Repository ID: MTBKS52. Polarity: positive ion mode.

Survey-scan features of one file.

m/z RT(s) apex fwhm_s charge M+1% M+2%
144.979 1027 8.0e1 59 - - -
539.515 1027 6.9e1 8 - - -
553.534 1027 6.3e1 10 - - -
512.498 1027 5.9e1 16 - - -
643.573 1027 5.8e1 10 - - -
673.621 1027 5.7e1 5 - - -
587.505 1027 5.7e1 7 - - -
586.518 1027 5.6e1 13 - - -
732.707 1027 5.0e1 5 - - -
756.697 1027 3.7e1 5 - - -
667.677 1027 3.7e1 6 - - -
527.521 1027 3.6e1 5 - - -
484.468 1027 2.9e1 5 - - -
754.708 1027 2.4e1 5 - - -
762.720 1027 2.1e1 4 - - -
103.951 1027 1.7e1 6 - - -
635.612 1028 8.3e1 6 - - -
619.575 1028 7.9e1 7 - - -
702.664 1028 6.4e1 14 - - -
498.895 1028 6.3e1 4 - - -
642.571 1028 6.1e1 11 - - -
520.475 1028 5.7e1 8 - - -
698.632 1028 5.0e1 10 - - -
556.560 1028 4.5e1 6 - - -
699.623 1028 4.3e1 4 - - -
543.436 1028 2.2e1 7 - - -
602.543 1028 8.7e1 7 - - -
633.592 1028 7.4e1 9 - - -
601.523 1028 5.0e1 4 - - -
611.614 1028 5.0e1 10 - - -
587.517 1028 4.6e1 8 - - -
146.977 1028 4.2e1 18 - - -
472.468 1028 2.6e1 4 - - -
313.233 1028 2.0e1 4 - - -
505.428 1028 1.7e1 5 - - -
107.963 1028 1.6e1 4 - - -
536.507 1029 8.4e1 4 - - -
548.505 1029 8.2e1 7 - - -
522.483 1029 7.6e1 8 - - -
645.586 1029 7.0e1 11 - - -
659.608 1029 6.7e1 5 - - -
265.955 1029 6.7e1 6 - - -
520.467 1029 5.8e1 6 - - -
657.589 1029 5.7e1 18 - - -
532.463 1029 5.2e1 7 - - -
561.501 1029 5.1e1 10 - - -
355.262 1029 2.6e1 5 - - -
787.797 1029 2.2e1 6 - - -
499.486 1029 2.0e1 4 - - -
413.254 1029 7.4e1 5 - - -
560.498 1029 6.2e1 7 - - -
575.515 1029 6.0e1 11 - - -
668.608 1029 6.0e1 4 - - -
673.611 1029 5.9e1 5 - - -
716.670 1029 5.0e1 13 - - -
525.502 1029 4.5e1 24 - - -
702.848 1029 4.4e1 6 - - -
357.253 1029 2.0e1 5 - - -
628.556 1030 7.2e1 15 - - -
663.636 1030 6.8e1 8 - - -
510.484 1030 6.4e1 11 - - -
546.483 1030 6.1e1 19 - - -
696.623 1030 4.3e1 12 - - -
511.491 1030 3.6e1 7 - - -
838.814 1030 3.5e1 4 - - -
534.489 1030 6.9e1 24 - - -
498.886 1030 6.3e1 11 - - -
704.682 1030 6.1e1 9 - - -
551.517 1030 5.9e1 13 - - -
393.285 1030 4.8e1 6 - - -
443.323 1030 4.2e1 4 - - -
523.488 1030 3.6e1 5 - - -
504.436 1030 2.8e1 16 - - -
466.416 1030 2.6e1 7 - - -
442.294 1030 2.5e1 5 - - -
483.454 1030 2.3e1 3 - - -
243.932 1030 2.2e1 5 - - -
588.525 1031 8.2e1 8 - - -
637.620 1031 7.2e1 8 - - -
631.570 1031 6.7e1 15 - - -
659.597 1031 5.9e1 5 - - -
677.647 1031 5.7e1 9 - - -
508.470 1031 5.4e1 21 - - -
535.482 1031 4.9e1 16 - - -
641.546 1031 4.4e1 4 - - -
528.535 1031 3.5e1 4 - - -
484.476 1031 3.3e1 6 - - -
503.418 1031 1.6e1 5 - - -
524.505 1031 7.6e1 11 - - -
577.526 1031 5.7e1 5 - - -
557.461 1031 4.1e1 4 - - -
727.664 1031 3.1e1 7 - - -
476.403 1031 1.5e1 4 - - -
362.918 1032 8.2e1 13 - - -
603.547 1032 6.6e1 8 - - -
702.654 1032 6.2e1 3 - - -
589.522 1032 5.6e1 4 - - -
586.512 1032 5.6e1 6 - - -
714.659 1032 5.5e1 14 - - -
575.391 1032 3.6e1 4 - - -
419.302 1032 2.5e1 8 - - -
870.749 1032 2.4e1 9 - - -
515.527 1032 2.0e1 4 - - -
540.534 1032 8.2e1 12 - - -
441.289 1032 7.1e1 14 - - -
600.526 1032 6.9e1 6 - - -
422.330 1032 6.1e1 3 - - -
549.503 1032 5.3e1 12 - - -
679.669 1032 5.2e1 5 - - -
700.649 1032 5.0e1 4 - - -
739.685 1032 2.1e1 4 - - -
407.320 1032 1.7e1 3 - - -
623.601 1033 8.6e1 5 - - -
548.501 1033 8.3e1 17 - - -
487.346 1033 5.5e1 5 - - -
551.527 1033 5.4e1 6 - - -
157.080 1033 5.0e1 5 - - -
569.557 1033 4.8e1 4 - - -
506.461 1033 4.3e1 4 - - -
545.455 1033 3.8e1 5 - - -
480.446 1033 3.2e1 6 - - -
938.747 1033 2.4e1 7 - - -
635.595 1033 8.5e1 6 - - -
574.514 1033 8.3e1 8 - - -
591.540 1033 7.5e1 7 - - -
498.494 1033 4.4e1 5 - - -
641.555 1033 4.1e1 7 - - -
490.416 1033 2.3e1 12 - - -
479.427 1033 1.7e1 5 - - -
144.978 1034 7.8e1 17 - - -
413.263 1034 6.0e1 6 - - -
634.856 1034 5.9e1 18 - - -
533.472 1034 3.7e1 11 - - -
741.863 1034 3.1e1 10 - - -
666.660 1035 7.2e1 5 - - -
572.501 1035 5.1e1 7 - - -
613.531 1035 4.3e1 6 - - -
494.454 1035 3.9e1 6 - - -
638.639 1035 8.6e1 5 - - -
649.622 1035 7.7e1 9 - - -
579.546 1035 7.7e1 15 - - -
737.517 1035 6.3e1 5 - - -
615.538 1035 5.9e1 19 - - -
532.470 1035 5.9e1 6 - - -
129.983 1035 3.2e1 17 - - -
514.527 1035 2.5e1 7 - - -
809.846 1035 1.8e1 3 - - -
690.664 1036 8.2e1 20 - - -
753.410 1036 8.1e1 6 1 50 -
747.496 1036 7.6e1 6 - - -
736.517 1036 7.0e1 3 - - -
567.543 1036 6.7e1 4 - - -
601.531 1036 6.0e1 12 - - -
406.314 1036 4.7e1 5 - - -
722.514 1036 4.6e1 4 - - -
530.452 1036 3.7e1 8 - - -
1084.745 1036 3.6e1 7 - - -
760.744 1036 3.2e1 10 - - -
543.437 1036 2.6e1 4 - - -
877.815 1036 2.3e1 5 - - -
736.532 1036 7.9e1 7 - - -
526.515 1036 7.5e1 22 - - -
748.508 1036 6.5e1 4 - - -
777.514 1036 5.6e1 4 1 64 -
157.077 1036 4.6e1 5 - - -
401.932 1036 3.7e1 4 - - -
492.438 1036 3.2e1 11 - - -
509.459 1036 2.9e1 8 - - -
725.630 1036 2.2e1 4 - - -
747.509 1037 8.1e1 5 - - -
701.393 1037 7.2e1 8 - - -
563.516 1037 7.1e1 15 - - -
686.641 1037 6.5e1 3 - - -
572.509 1037 4.1e1 4 - - -
523.493 1037 4.0e1 4 - - -
746.492 1037 2.4e1 5 - - -
619.402 1037 2.2e1 6 - - -
605.559 1037 6.6e1 4 - - -
629.567 1037 4.7e1 2 - - -
728.675 1037 4.5e1 7 - - -
730.689 1037 4.3e1 16 - - -
626.638 1037 4.3e1 7 - - -
600.540 1038 6.1e1 5 - - -
838.805 1038 3.8e1 7 - - -
559.478 1038 3.4e1 4 - - -
906.800 1038 3.4e1 5 - - -
715.673 1038 2.8e1 4 - - -
1110.745 1038 1.7e1 4 - - -
638.626 1038 8.8e1 5 - - -
565.534 1038 7.1e1 13 - - -
560.498 1038 6.8e1 8 - - -
553.537 1038 5.9e1 9 - - -
487.351 1038 5.7e1 3 - - -
575.506 1038 4.2e1 4 - - -
722.693 1038 3.1e1 4 - - -
666.791 1038 2.9e1 4 - - -
468.446 1038 2.2e1 4 - - -
642.579 1039 7.3e1 4 - - -
570.568 1039 5.4e1 3 - - -
569.574 1039 4.7e1 2 - - -
